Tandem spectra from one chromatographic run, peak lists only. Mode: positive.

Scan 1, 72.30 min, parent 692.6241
97.1014 155
165.9226 113
184.0729 999
298.2051 119
356.3880 368
366.9725 125
375.9754 127
464.0595 114
644.9245 129
660.9223 125

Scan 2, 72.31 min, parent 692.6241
184.0693 29
338.3759 31
369.4332 176
370.4084 392
371.4329 215
412.3849 33
562.7122 30
634.7469 29
674.9235 273
675.8993 999

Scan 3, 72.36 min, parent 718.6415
184.0734 236
340.3574 999

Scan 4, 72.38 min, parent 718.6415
184.0312 45
340.3811 999
351.3070 20
369.4164 245
370.4152 506
371.4022 287
577.6345 113
700.8948 50
701.7460 123

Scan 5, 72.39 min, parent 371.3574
162.0952 464
234.1832 457
235.2545 434
244.1924 651
258.2856 339
259.2242 999
260.2764 369
288.2976 303
353.4070 438
355.1470 390

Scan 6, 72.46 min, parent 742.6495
109.1004 140
184.0736 398
349.7145 134
452.8474 131
610.6779 616
611.6792 999
617.2919 131
630.0762 126
662.0568 128
685.2847 135

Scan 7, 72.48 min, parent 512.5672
339.3815 25
340.3851 28
356.3888 192
357.3919 953
358.3950 999

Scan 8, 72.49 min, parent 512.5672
340.3478 31
353.4329 98
359.7869 85
424.6549 26
449.5109 33
452.5557 25
454.4279 54
494.4025 341
495.4715 999
496.5967 25

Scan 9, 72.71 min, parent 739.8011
132.1385 145
608.6707 999
609.6737 260

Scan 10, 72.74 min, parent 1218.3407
296.3314 29
297.3348 20
352.3943 24
353.3975 23
591.6638 24
608.6713 451
609.6739 999
610.6770 630
611.6805 95

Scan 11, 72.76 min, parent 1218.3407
609.0505 561
609.8607 999
610.6957 362

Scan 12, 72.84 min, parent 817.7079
183.9874 999
184.9651 254
186.0751 76
799.7505 339
800.8699 29

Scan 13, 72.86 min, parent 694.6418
282.3169 70
327.2523 67
369.4124 414
370.4023 999
371.3918 591
636.7496 27
658.8331 21
676.5911 149
677.7804 291
678.6311 22

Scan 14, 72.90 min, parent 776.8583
183.2155 26
184.0455 37
197.0783 31
211.1949 24
225.0847 27
370.4247 47
392.3648 76
758.1681 32
759.1280 256
759.9479 999

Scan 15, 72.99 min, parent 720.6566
184.0625 212
353.2980 38
369.3732 484
370.3524 999
371.3762 604
590.7960 72
608.7540 63
701.9372 36
702.8686 105
703.7629 429

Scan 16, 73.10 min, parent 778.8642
356.3831 36
387.4228 21
392.3824 59
393.3859 21
654.7086 394
655.7287 135
743.2196 22
743.8514 61
760.6871 152
761.8511 999

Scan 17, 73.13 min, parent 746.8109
184.0375 999
369.4380 243
370.3622 471
371.4081 257
564.8782 85
605.7202 837
686.7443 49
711.9908 72
728.8298 417
729.8034 610

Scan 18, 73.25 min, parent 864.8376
135.9146 35
175.9113 35
184.0734 999
257.3226 37
260.2279 33
317.2986 32
565.5225 47
591.5420 42
745.6033 34
750.0287 41

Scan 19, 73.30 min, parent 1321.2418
694.7575 557
708.7530 714
709.7698 999
710.8286 373
736.8466 361
737.8398 953
738.7914 495
1256.6155 384
1302.6588 785
1303.5977 971

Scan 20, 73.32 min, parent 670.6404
369.4245 607
370.4368 999
371.4597 899
425.4373 170
511.5508 133
552.8017 207
553.8723 746
634.7927 168
652.7725 595
653.8171 361

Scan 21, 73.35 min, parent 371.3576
216.1953 414
234.2505 432
243.2249 391
244.2353 999
245.2305 446
258.2538 527
259.2489 409
260.2637 637
274.2812 482
288.3272 435

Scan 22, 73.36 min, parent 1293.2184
688.7407 247
694.8571 139
1041.9756 281
1045.6012 144
1207.3563 159
1215.3311 234
1233.6323 180
1257.5494 183
1275.4780 999
1293.2081 462

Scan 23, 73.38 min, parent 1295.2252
706.7576 123
708.7572 146
736.8080 170
1041.8630 139
1106.6274 133
1218.3116 178
1227.5398 139
1273.7069 161
1277.5074 999
1278.2892 209

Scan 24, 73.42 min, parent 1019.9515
369.3853 999
649.7789 132
651.6924 415
689.7315 180
697.7580 122
731.7651 177
737.8051 337
743.7969 142
811.7985 88
1002.1365 122

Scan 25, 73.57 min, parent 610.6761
352.7061 107
353.6853 149
592.0045 999

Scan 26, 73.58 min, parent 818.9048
506.5664 30
534.5981 29
535.6013 12
562.6290 77
563.6325 37
590.6603 28
591.6642 13
800.8967 46
801.9004 32
818.9062 999

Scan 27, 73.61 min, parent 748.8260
183.9897 999
300.3680 41
356.4387 47
364.3243 122
369.4275 60
370.3377 122
371.4042 86
385.3522 43
730.8315 160
731.8450 330

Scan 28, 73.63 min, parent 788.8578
183.9964 999
184.9852 47
728.6188 20
753.9719 73
770.8826 170
771.8743 250

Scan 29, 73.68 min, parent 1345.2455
734.8579 503
736.8290 999
762.9888 146
784.7946 146
820.1918 176
1245.1971 144
1315.3059 186
1326.4688 127
1327.5450 536
1328.4365 326

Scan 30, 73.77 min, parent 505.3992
283.2227 95
365.3879 56
384.1200 51
445.2081 103
447.2385 61
470.4241 78
487.4899 999
488.4984 261
496.6884 72
497.5793 127

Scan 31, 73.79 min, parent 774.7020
184.0089 444
369.3902 671
370.3795 999
371.3724 513
390.2354 34
714.2554 25
746.1060 27
756.1496 44
756.8591 141
757.7878 373

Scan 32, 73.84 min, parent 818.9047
184.0207 118
185.0162 36
506.7030 74
534.6445 37
562.7073 142
563.8425 40
590.8380 36
801.0425 501
801.9694 999

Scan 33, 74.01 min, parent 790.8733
124.9997 35
184.0734 999
185.0769 98
186.0777 48
300.3260 25
534.5986 30
772.8607 22
790.8745 379

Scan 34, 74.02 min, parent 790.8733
183.9962 617
185.0540 74
300.3695 57
534.6926 113
552.6313 78
592.7870 68
605.5839 200
649.6308 102
772.8264 531
773.8915 999

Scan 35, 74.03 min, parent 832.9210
140.9471 10
184.0735 226
185.0775 16
356.3874 13
520.5791 17
576.6451 29
590.6609 28
649.5334 9
814.9172 34
832.9208 999

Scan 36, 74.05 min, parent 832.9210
184.0725 68
355.1648 47
520.7392 66
561.8212 46
576.7856 58
773.8021 37
798.1157 43
814.3516 71
815.1485 369
816.0142 999

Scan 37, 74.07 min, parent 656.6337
353.3252 192
383.4054 477
411.5063 289
481.2396 195
495.5630 272
525.7952 471
551.7465 402
597.6174 189
638.8992 949
639.6215 999

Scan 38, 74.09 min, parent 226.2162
86.0142 396
100.1384 130
138.0367 160
139.1272 73
166.1613 903
167.2066 85
180.1775 143
184.0570 63
208.2173 999
209.2405 98

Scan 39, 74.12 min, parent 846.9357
534.5984 55
535.6014 20
562.6296 7
576.6461 6
590.6606 96
591.6646 42
594.6561 9
828.9286 47
829.9316 28
846.9371 999

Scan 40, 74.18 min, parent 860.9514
181.1017 21
211.1880 35
370.4581 35
719.8789 27
842.0296 48
843.0920 315
843.9926 999

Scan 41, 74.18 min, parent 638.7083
324.3634 402
325.3663 505
326.3699 82
352.3947 359
353.3979 537
354.4008 96
357.3924 61
619.6956 481
620.6990 199
638.7089 999

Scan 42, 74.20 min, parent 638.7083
619.8575 999
620.8276 197

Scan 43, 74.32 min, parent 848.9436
534.5975 46
535.6006 95
536.6047 26
590.6599 75
591.6632 200
592.6667 56
595.6576 16
829.9301 149
830.9333 68
848.9419 999

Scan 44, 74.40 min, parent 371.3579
135.1165 15
148.1196 19
162.1357 13
216.1841 13
244.2150 17
260.2445 19
261.2458 12
352.3924 15
353.3979 14
371.3584 999

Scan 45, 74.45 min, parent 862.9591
184.0735 485
495.2408 214
548.6082 87
549.6150 146
577.6348 82
590.6652 126
605.6794 204
843.9442 320
844.9509 116
862.9694 999

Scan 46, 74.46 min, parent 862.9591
495.3821 126
563.6519 86
577.8472 44
589.7288 39
591.8539 49
802.9306 40
804.8976 126
844.1457 180
845.3018 442
846.0521 999

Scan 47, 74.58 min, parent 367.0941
95.0855 508
109.1019 517
133.8210 290
144.9175 370
152.8244 303
159.1169 999
224.9795 405
247.0258 313
248.7365 296

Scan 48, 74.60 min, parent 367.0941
285.3417 25
307.2607 36
309.0661 999
311.3501 30
321.3449 28
331.3330 43
339.2698 34
340.1415 355
349.3331 288
350.3474 65

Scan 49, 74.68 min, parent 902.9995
183.1436 49
211.1702 27
547.5770 44
590.8676 40
602.7748 36
603.5944 186
884.1489 67
885.1559 365
886.0239 999
893.8336 30

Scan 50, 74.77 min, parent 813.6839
183.9715 999
753.8041 34
754.7800 20
755.9338 22
795.0919 28
795.9214 460
796.8211 52

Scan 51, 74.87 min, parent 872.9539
184.0920 86
309.3251 104
601.6352 82
636.8577 472
813.7617 334
814.7288 77
838.0151 258
854.9836 648
855.9911 999
856.6025 148

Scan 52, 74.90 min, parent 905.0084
577.6763 43
603.6487 66
605.7636 114
631.5933 34
819.8937 63
820.9666 30
844.9761 39
886.4183 138
887.3384 445
888.0773 999

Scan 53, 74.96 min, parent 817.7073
184.0069 999
185.0091 190
185.9908 75
799.7983 290
800.9240 40

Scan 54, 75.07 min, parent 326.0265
132.1209 116
183.1153 98
265.9989 999
267.0031 487
268.1961 113
284.2055 178
289.2721 140
307.3802 161
308.3621 682
309.2930 312

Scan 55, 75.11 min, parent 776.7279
124.0413 24
124.9998 31
184.0734 999
185.0775 104
186.0777 58
369.3559 30
385.2756 113
387.2845 28
392.2925 34
652.5971 56

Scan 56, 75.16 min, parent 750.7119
95.0853 29
124.9996 53
176.8187 25
184.0734 999
185.0771 260
186.0775 84
203.9406 27
248.1717 23
278.0294 25
571.5350 24

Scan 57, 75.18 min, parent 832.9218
134.9184 33
184.0734 999
185.0771 103
229.1825 34
310.6956 33
345.3103 38
465.3719 58
527.0093 33
746.5341 35
832.9230 340

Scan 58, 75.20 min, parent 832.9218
184.1331 161
355.2184 96
356.2104 108
465.4962 999
649.7193 73
772.5947 55
773.5887 67
774.7269 134
815.1089 394
815.9951 646

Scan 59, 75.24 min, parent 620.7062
619.6943 132
620.4412 5
620.4859 5
620.5238 5
620.7062 999
620.8864 6
620.9270 6
620.9788 5
621.0164 6

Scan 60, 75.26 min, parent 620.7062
619.9443 136
620.8975 999

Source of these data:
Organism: Homo sapiens
MS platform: LTQ Orbitrap Velos
Material: primary lung fibroblasts
Method: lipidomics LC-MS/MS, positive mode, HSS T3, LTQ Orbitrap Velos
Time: 36 h
Treatment: icMERS-CoV infection
Project: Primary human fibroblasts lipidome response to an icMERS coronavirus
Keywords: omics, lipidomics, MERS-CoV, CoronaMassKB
